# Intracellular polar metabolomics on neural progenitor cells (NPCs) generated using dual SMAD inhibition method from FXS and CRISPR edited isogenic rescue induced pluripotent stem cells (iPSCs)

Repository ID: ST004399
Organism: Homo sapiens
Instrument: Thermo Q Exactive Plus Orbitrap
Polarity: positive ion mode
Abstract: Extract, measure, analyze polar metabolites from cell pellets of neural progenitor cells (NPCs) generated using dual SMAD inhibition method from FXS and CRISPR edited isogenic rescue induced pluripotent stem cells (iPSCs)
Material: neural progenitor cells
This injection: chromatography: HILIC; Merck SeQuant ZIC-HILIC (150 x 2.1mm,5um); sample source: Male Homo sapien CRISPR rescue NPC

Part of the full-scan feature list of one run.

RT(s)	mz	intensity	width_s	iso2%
527	367.139	5.7e7	11	2
527	262.050	2.3e7	17	4
527	427.105	7.9e6	13	-
527	125.000	2.8e6	10	-
527	395.160	1.8e6	16	-
527	550.204	1.5e6	8	-
529	185.070	2.5e6	14	-
529	88.040	7.5e5	11	-
530	134.045	2.4e6	11	-
530	162.076	6.9e5	14	-
531	86.097	7.7e6	14	-
531	184.087	7.4e5	16	-
533	389.121	1.2e6	16	-
536	88.076	9.1e6	17	-
536	104.118	1.8e6	16	-
536	316.189	7.3e5	13	-
540	105.102	9.0e6	19	-
544	212.043	1.6e6	10	-
544	428.036	1.2e6	14	-
544	489.114	9.5e5	10	-
546	74.097	6.5e6	40	-
546	608.088	2.5e6	13	5
546	245.113	9.5e5	11	-
547	114.066	4.8e6	11	-
547	204.086	2.9e6	13	-
547	138.055	1.9e6	13	-
547	144.065	7.5e5	20	-
547	112.051	6.7e5	20	-
550	122.081	6.2e6	184	-
550	140.118	2.2e6	22	-
550	138.102	1.6e6	23	-
551	88.076	1.0e7	4	-
553	105.102	1.0e7	13	-
553	123.040	2.5e6	33	-
553	126.055	1.3e6	6	-
554	87.092	9.9e5	10	-
554	164.067	7.7e5	47	-
554	146.165	7.1e5	13	-
556	88.076	1.1e7	12	-
556	104.118	1.7e6	12	-
563	104.107	1.6e7	7	-
563	118.086	1.4e7	43	-
563	74.097	6.1e6	7	-
563	113.107	2.5e6	47	-
563	220.003	6.4e5	10	-
564	283.045	2.3e6	10	-
566	142.026	1.6e7	13	1
567	104.107	1.3e7	13	-
567	74.097	5.5e6	7	-
573	203.006	8.2e5	39	-
574	416.860	7.2e5	16	-
583	114.091	2.9e6	19	-
583	111.092	6.8e5	7	-
584	104.107	1.4e7	4	-
584	131.118	6.7e6	17	-
586	74.097	5.7e6	10	-
586	324.059	8.8e5	11	-
586	447.067	8.4e5	11	-
592	104.107	3.0e7	7	-
592	126.055	2.0e6	27	-
593	177.102	8.2e5	16	-
594	111.092	9.0e5	50	-
596	74.097	6.1e6	27	-
597	405.009	1.8e6	13	-
599	627.948	6.6e5	16	25
600	508.002	1.4e7	14	3
600	529.971	6.1e6	14	15
600	123.040	3.0e6	364	-
600	570.998	2.0e6	14	17
602	366.096	3.7e7	11	4
602	237.054	9.3e5	11	-
603	136.062	3.1e7	26	-
603	265.111	2.9e6	33	4
603	105.103	1.4e6	7	-
606	617.947	2.1e6	19	-
606	617.822	1.6e6	19	-
606	122.071	1.1e6	34	-
606	706.368	1.1e6	17	-
606	706.511	8.2e5	20	-
606	617.696	6.3e5	21	-
607	618.072	2.4e6	19	-
607	706.081	1.8e6	17	-
607	706.224	1.7e6	17	-
607	618.198	1.4e6	19	-
610	618.323	1.0e6	19	-
612	126.055	1.7e6	115	-
612	705.938	1.2e6	19	-
613	125.071	1.2e6	95	-
615	305.097	6.6e6	11	2
615	350.155	4.5e6	11	2
615	148.060	3.3e6	11	-
616	74.097	5.8e6	7	-
625	164.118	1.2e6	39	-
626	118.086	1.3e7	367	-
626	74.097	5.8e6	12	-
626	165.102	2.0e6	40	-
626	195.113	7.0e5	88	-
629	242.642	8.3e5	14	-
630	74.097	5.5e6	10	-
632	188.176	9.4e5	36	-
635	828.087	1.8e6	20	-
635	203.150	9.5e5	16	-
636	710.363	1.6e6	22	-
636	827.920	1.4e6	19	-
638	710.506	7.8e5	20	-
639	709.933	3.6e6	19	-
639	710.076	3.5e6	19	-
639	709.790	2.8e6	20	-
639	710.220	2.5e6	19	-
639	828.422	1.3e6	20	-
639	709.647	1.0e6	17	-
639	621.443	9.3e5	19	-
639	111.092	9.1e5	240	-
639	621.318	8.2e5	22	-
639	621.192	6.5e5	19	-
640	105.102	5.0e6	29	-
646	88.076	7.2e6	20	-
646	613.158	2.3e6	10	9
651	249.071	6.5e5	12	-
661	484.975	3.0e6	13	3
661	506.944	1.2e6	13	16
661	502.002	1.1e6	13	-
661	547.971	1.0e6	13	17
672	104.107	2.1e6	26	-
676	189.160	1.4e6	16	-
678	113.107	3.2e6	119	-
678	145.133	1.1e6	6	-
679	88.076	7.8e6	16	-
679	105.102	6.5e6	16	-
681	74.097	6.1e6	32	-
681	483.991	1.2e6	16	4
689	88.076	9.6e6	9	-
695	88.076	1.1e7	9	-
695	105.102	9.8e6	16	-
697	74.097	6.2e6	13	-
700	113.107	2.8e6	13	-
700	178.122	1.7e6	13	-
701	105.102	1.0e7	14	-
701	87.092	8.0e5	27	-
711	405.009	7.0e5	12	-
714	113.107	2.7e6	9	-
718	88.076	9.4e6	4	-
718	74.097	6.3e6	6	-
720	523.997	8.2e5	17	-
723	74.097	6.6e6	6	-
726	105.102	9.3e6	16	-
730	74.097	6.6e6	12	-
730	104.107	1.0e6	23	-
731	105.102	1.0e7	6	-
737	87.092	1.0e6	41	-
739	105.102	1.0e7	14	-
747	84.081	1.4e6	10	-
749	147.113	3.5e6	17	-
749	130.086	2.2e6	19	-
750	322.076	2.0e7	10	2
750	304.066	2.6e6	10	-
750	286.055	8.7e5	10	-
750	258.060	6.2e5	10	-
752	367.134	8.6e6	10	3
752	344.058	6.2e6	12	2
752	276.071	1.1e6	10	-
752	665.129	9.9e5	10	-
753	122.081	6.3e6	201	-
753	137.071	2.7e6	23	-
753	246.181	1.0e6	17	-
754	74.097	6.6e6	14	-
760	105.102	9.9e6	7	-
766	88.076	1.1e7	7	-
772	105.102	1.1e7	25	-
775	126.055	9.0e5	10	-
778	126.055	1.2e6	6	-
780	175.119	2.9e7	20	-
780	74.097	7.1e6	12	-
780	104.118	1.9e6	42	-
783	95.061	8.1e5	208	-
785	88.076	1.1e7	7	-
785	87.092	1.4e6	45	-
785	130.097	6.2e5	26	-
788	74.097	6.8e6	10	-
788	112.087	1.4e6	38	-
799	105.102	1.1e7	13	-
806	104.118	1.7e6	23	-
814	113.108	3.7e6	121	-
814	87.092	1.4e6	43	-
817	88.076	1.2e7	23	-
817	74.097	7.4e6	22	-
817	72.081	1.5e6	160	-
818	105.102	1.1e7	19	-
828	88.076	1.1e7	10	-
837	74.097	6.5e6	10	-
841	105.102	1.0e7	25	-
841	104.118	1.8e6	20	-
856	88.076	1.1e7	6	-
859	74.097	7.4e6	7	-
859	87.092	1.3e6	32	-
874	105.102	9.8e6	6	-
876	88.076	1.1e7	9	-
879	111.092	7.9e5	13	-
880	74.097	7.3e6	9	-
880	87.092	1.4e6	14	-
